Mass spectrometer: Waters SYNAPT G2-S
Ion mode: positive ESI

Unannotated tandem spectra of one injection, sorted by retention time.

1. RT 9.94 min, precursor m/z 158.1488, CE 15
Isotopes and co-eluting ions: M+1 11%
62.271 999; 78.726 177; 88.626 183; 91.046 224; 124.333 177; 153.517 279; 158.149 514

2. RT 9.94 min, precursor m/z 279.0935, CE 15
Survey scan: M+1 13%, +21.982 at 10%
95.000 56; 156.886 45; 171.030 84; 173.045 55; 174.047 54; 201.043 999; 202.046 78; 217.802 48; 240.152 45; 279.096 607

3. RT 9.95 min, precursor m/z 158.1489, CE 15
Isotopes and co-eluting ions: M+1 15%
62.007 999; 102.084 771; 128.050 649; 140.084 428; 142.072 657; 158.150 571

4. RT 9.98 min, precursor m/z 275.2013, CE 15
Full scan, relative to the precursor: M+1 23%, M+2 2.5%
67.047 132; 81.065 198; 91.046 160; 105.063 115; 119.077 197; 134.099 143; 179.102 110; 180.091 111; 201.044 999; 275.203 151

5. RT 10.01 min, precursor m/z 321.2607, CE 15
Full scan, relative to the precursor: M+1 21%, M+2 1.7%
129.063 77; 131.080 66; 169.095 97; 183.112 65; 185.130 80; 211.146 82; 223.145 70; 225.164 75; 265.196 90; 321.261 999

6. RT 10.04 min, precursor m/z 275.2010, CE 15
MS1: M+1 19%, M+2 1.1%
105.063 171; 109.096 139; 129.063 246; 133.094 298; 171.031 135; 173.046 148; 183.033 144; 201.045 999; 215.180 162; 275.199 167

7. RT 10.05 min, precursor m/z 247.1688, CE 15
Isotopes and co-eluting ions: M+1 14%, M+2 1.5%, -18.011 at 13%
91.048 909; 105.063 999; 117.065 750; 131.078 511; 134.100 511; 145.095 852; 146.103 420; 159.112 716; 195.048 443; 217.069 398

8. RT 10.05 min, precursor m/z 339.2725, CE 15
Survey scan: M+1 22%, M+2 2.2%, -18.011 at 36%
131.082 172; 145.096 202; 171.113 105; 199.144 167; 201.162 148; 227.177 108; 281.235 126; 321.261 639; 322.263 239; 339.273 999

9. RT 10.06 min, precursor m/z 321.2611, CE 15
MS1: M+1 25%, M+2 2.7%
144.085 104; 161.129 101; 166.171 104; 169.098 102; 181.099 92; 183.111 104; 203.918 111; 223.143 171; 265.192 252; 321.260 999

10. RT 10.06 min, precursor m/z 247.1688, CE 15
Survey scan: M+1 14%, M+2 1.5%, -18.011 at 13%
72.930 453; 93.063 558; 105.062 715; 133.096 709; 145.092 546; 159.077 441; 159.111 999; 187.143 755; 189.122 488; 247.168 441

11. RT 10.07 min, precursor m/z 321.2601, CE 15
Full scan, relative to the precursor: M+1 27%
153.064 459; 210.133 443; 222.934 346; 226.045 370; 253.196 410; 264.116 290; 265.198 378; 295.202 306; 307.127 346; 321.259 999

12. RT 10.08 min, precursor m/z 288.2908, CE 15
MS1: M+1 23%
106.081 183; 119.078 338; 119.089 206; 121.057 216; 153.066 127; 205.961 127; 211.869 164; 267.758 131; 270.276 177; 288.291 999

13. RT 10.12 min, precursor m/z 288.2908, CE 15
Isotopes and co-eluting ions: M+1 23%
88.070 285; 121.098 253; 128.865 238; 133.095 380; 140.041 483; 203.172 396; 226.253 309; 265.089 214; 279.100 261; 288.291 999

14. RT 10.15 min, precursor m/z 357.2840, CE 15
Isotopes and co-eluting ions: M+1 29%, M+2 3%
105.062 793; 107.080 687; 119.078 862; 121.095 621; 131.077 943; 133.096 921; 149.129 637; 161.126 999; 175.142 867; 357.286 814

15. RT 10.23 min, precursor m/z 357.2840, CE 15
91.046 279; 135.111 442; 145.097 262; 149.130 216; 158.102 225; 161.125 270; 163.146 313; 175.146 225; 221.153 343; 357.286 999

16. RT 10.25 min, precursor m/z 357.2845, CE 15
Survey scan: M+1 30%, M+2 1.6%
91.048 372; 105.062 443; 107.079 968; 119.079 879; 133.096 404; 149.127 656; 175.144 789; 229.195 449; 275.205 533; 357.281 999

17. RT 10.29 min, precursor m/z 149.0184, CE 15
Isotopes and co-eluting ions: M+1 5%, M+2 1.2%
89.944 284; 106.061 217; 121.022 507; 121.072 217; 129.879 348; 132.053 420; 149.016 999

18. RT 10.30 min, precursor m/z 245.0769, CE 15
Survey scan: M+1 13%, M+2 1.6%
67.048 299; 102.874 184; 134.091 241; 146.930 191; 159.114 333; 163.102 253; 179.959 287; 195.963 368; 201.156 999; 231.114 241

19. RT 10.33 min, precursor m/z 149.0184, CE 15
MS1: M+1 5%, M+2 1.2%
98.955 380; 106.068 999; 111.073 450; 121.020 523; 132.073 595

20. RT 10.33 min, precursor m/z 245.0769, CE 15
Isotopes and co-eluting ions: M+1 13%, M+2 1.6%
121.074 460; 126.929 679; 144.863 440; 149.055 457; 161.094 819; 171.075 999; 172.856 460; 189.065 619; 201.159 739; 215.088 939

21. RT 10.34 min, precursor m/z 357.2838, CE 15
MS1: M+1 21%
82.982 561; 93.065 961; 95.078 694; 105.064 875; 107.081 904; 119.080 856; 159.111 888; 169.094 628; 235.254 999; 357.289 818

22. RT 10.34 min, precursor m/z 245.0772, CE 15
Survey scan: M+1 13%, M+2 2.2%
141.066 284; 143.080 421; 145.895 147; 163.050 252; 182.236 200; 187.853 168; 194.958 252; 199.009 200; 218.115 999; 231.076 179

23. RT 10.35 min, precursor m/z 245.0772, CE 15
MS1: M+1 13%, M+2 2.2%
82.058 999; 99.089 353; 101.942 220; 107.066 220; 112.959 323; 122.868 470; 135.975 323; 143.079 279; 147.109 558; 190.998 397

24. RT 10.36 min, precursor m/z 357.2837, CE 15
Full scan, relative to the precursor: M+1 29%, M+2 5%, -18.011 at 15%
95.078 318; 119.079 613; 121.009 586; 130.067 318; 147.112 352; 207.135 541; 215.179 340; 275.200 352; 305.794 497; 357.280 999

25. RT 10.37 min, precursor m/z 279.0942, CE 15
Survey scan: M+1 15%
133.015 38; 152.057 89; 156.884 41; 171.029 87; 173.048 95; 183.030 46; 201.044 999; 202.045 51; 264.167 43; 279.096 581

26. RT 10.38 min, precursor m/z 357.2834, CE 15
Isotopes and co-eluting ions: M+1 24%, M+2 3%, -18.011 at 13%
91.046 634; 93.065 807; 108.940 999; 119.080 845; 121.094 758; 149.122 788; 189.162 932; 208.972 845; 210.928 567; 215.178 586

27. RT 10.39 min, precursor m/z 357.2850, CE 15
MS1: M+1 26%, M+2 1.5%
65.936 240; 93.061 391; 131.080 400; 133.097 274; 160.080 244; 161.130 292; 203.173 335; 295.322 257; 357.284 999; 357.290 362

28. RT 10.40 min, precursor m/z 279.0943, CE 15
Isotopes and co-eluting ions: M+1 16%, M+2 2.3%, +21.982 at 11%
117.150 37; 134.905 35; 154.073 47; 171.034 49; 173.048 229; 190.869 42; 201.044 999; 202.048 187; 213.888 41; 279.097 526

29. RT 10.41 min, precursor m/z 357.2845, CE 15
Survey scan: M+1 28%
93.063 541; 105.062 999; 107.079 862; 131.079 791; 154.044 468; 161.130 676; 201.163 759; 275.195 456; 321.259 718; 357.287 454

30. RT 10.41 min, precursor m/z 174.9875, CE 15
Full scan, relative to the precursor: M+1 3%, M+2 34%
80.967 604; 98.976 859; 119.079 999; 129.061 349; 137.034 372; 138.038 627; 138.086 837; 139.025 651; 151.108 441; 157.139 325

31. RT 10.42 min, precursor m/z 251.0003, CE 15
62.955 240; 79.048 538; 98.978 999; 116.059 288; 152.059 423; 160.118 279; 177.062 346; 191.933 250; 192.978 307; 225.862 250

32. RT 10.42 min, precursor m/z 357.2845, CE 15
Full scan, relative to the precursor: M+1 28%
107.080 553; 119.081 354; 123.113 397; 147.111 999; 149.127 376; 181.122 333; 218.159 418; 262.188 446; 301.216 361; 357.287 404

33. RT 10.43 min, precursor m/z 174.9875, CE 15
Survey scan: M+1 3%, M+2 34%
95.077 999; 118.058 658; 119.025 341; 121.024 767; 122.026 937; 131.043 446; 132.076 618; 142.072 383; 149.018 383; 160.082 490

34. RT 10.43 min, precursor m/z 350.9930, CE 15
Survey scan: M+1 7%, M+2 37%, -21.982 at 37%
87.057 999; 98.976 475; 117.067 336; 139.012 554; 143.083 376; 167.085 386; 206.221 544; 279.867 317; 327.060 317; 350.994 702

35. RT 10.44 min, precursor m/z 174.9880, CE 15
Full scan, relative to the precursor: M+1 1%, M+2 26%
65.032 166; 91.048 999; 98.976 200; 119.024 311; 119.044 366; 137.034 544; 142.072 278

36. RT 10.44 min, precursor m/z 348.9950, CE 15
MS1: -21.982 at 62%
87.056 999; 91.016 999; 115.090 872; 121.942 650; 143.079 561; 223.824 380; 265.034 840; 272.982 571; 292.180 666; 348.993 460

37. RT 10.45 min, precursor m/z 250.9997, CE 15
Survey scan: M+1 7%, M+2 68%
80.967 557; 98.978 999; 134.981 538; 151.920 461; 157.093 577; 161.019 845; 168.901 442; 177.126 788; 192.913 442; 226.142 653

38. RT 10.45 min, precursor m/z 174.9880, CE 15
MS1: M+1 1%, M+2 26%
80.966 288; 95.116 864; 110.099 435; 133.094 269; 137.039 999; 151.072 288; 164.034 403

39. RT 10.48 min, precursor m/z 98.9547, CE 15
55.803 999; 82.990 666

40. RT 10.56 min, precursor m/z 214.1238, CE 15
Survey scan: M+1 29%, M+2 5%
97.962 241; 99.036 253; 101.996 999; 102.999 402; 103.992 230; 155.070 528; 158.073 333; 177.120 299; 186.219 207; 188.102 218

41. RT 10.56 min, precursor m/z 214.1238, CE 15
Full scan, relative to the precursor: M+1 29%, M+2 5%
95.931 249; 101.995 190; 102.996 228; 134.064 367; 143.079 240; 168.079 493; 173.077 531; 173.087 228; 176.870 999; 187.095 329

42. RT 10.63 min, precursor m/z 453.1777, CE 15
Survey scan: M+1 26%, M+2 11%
109.067 160; 163.183 74; 201.060 108; 203.803 74; 270.956 108; 351.227 92; 358.351 234; 391.373 83; 391.929 86; 453.177 999

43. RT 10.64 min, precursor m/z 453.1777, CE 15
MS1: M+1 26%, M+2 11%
127.985 63; 135.072 36; 239.161 40; 259.043 37; 264.318 33; 291.786 38; 303.796 29; 333.827 40; 435.217 31; 453.177 999

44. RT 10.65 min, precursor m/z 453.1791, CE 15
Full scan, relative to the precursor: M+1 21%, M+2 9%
126.065 56; 127.002 52; 230.941 84; 259.907 53; 272.790 69; 327.911 56; 340.874 53; 400.222 61; 421.948 52; 453.177 999

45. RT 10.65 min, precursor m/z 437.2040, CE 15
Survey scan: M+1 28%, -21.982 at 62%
152.911 11; 196.849 12; 220.945 13; 265.241 16; 265.957 13; 276.247 11; 284.994 22; 303.121 26; 326.172 13; 437.203 999

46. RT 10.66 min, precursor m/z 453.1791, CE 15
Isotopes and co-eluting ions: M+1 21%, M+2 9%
152.860 22; 189.011 28; 239.135 23; 287.954 29; 304.760 25; 309.771 27; 343.094 30; 355.216 27; 413.276 22; 453.178 999

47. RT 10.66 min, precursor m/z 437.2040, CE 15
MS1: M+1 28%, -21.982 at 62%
111.037 13; 166.073 10; 243.093 15; 286.104 9; 335.377 7; 354.943 8; 355.022 7; 399.434 19; 418.147 11; 437.203 999

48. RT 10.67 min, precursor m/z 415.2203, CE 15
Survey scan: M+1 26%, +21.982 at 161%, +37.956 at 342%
77.032 54; 79.047 35; 91.048 159; 92.054 23; 117.063 34; 119.079 999; 120.083 79; 140.957 27; 255.236 34; 295.194 32

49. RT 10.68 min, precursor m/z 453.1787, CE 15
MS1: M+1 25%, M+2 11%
116.837 30; 222.976 33; 235.952 60; 239.945 36; 297.705 45; 317.112 84; 344.683 36; 390.316 56; 407.875 33; 453.181 999

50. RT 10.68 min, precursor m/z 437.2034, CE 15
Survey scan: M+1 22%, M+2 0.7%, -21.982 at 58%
94.938 19; 128.922 26; 176.969 22; 208.024 22; 293.045 22; 303.126 25; 320.390 49; 380.188 21; 433.736 46; 437.204 999

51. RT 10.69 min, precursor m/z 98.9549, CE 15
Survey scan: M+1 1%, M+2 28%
83.257 999; 89.119 326

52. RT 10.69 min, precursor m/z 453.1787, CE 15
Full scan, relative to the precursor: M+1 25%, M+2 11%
131.086 79; 136.968 151; 205.084 95; 241.191 79; 296.983 128; 380.222 102; 381.203 118; 383.219 98; 396.211 102; 453.177 999

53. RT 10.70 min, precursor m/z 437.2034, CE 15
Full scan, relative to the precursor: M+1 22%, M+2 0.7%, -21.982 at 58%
177.023 22; 186.799 27; 192.822 25; 303.119 54; 314.151 39; 353.948 35; 357.154 21; 419.256 27; 434.736 21; 437.205 999

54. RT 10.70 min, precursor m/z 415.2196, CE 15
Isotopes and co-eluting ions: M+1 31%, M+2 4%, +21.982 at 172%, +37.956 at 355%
79.046 142; 103.050 216; 105.063 177; 117.064 496; 119.079 999; 120.083 293; 129.014 203; 211.111 185; 322.116 116; 393.822 142

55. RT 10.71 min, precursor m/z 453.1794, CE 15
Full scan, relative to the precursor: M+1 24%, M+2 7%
189.127 396; 207.021 386; 232.058 386; 341.106 462; 358.868 433; 376.290 433; 381.194 339; 387.324 339; 415.973 509; 453.185 999

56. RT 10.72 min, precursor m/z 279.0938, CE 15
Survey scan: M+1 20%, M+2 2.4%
69.043 73; 128.053 53; 171.032 101; 173.046 175; 173.051 62; 175.150 64; 196.116 52; 201.042 999; 213.885 69; 279.097 626

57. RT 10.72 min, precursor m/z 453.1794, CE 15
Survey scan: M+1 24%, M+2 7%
100.014 107; 238.953 209; 294.075 136; 294.990 150; 334.793 112; 402.303 141; 413.276 107; 439.886 315; 441.094 209; 453.175 999

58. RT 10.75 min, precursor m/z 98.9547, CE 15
56.277 999

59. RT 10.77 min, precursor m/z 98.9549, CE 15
52.150 999

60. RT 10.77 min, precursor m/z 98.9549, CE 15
68.341 999
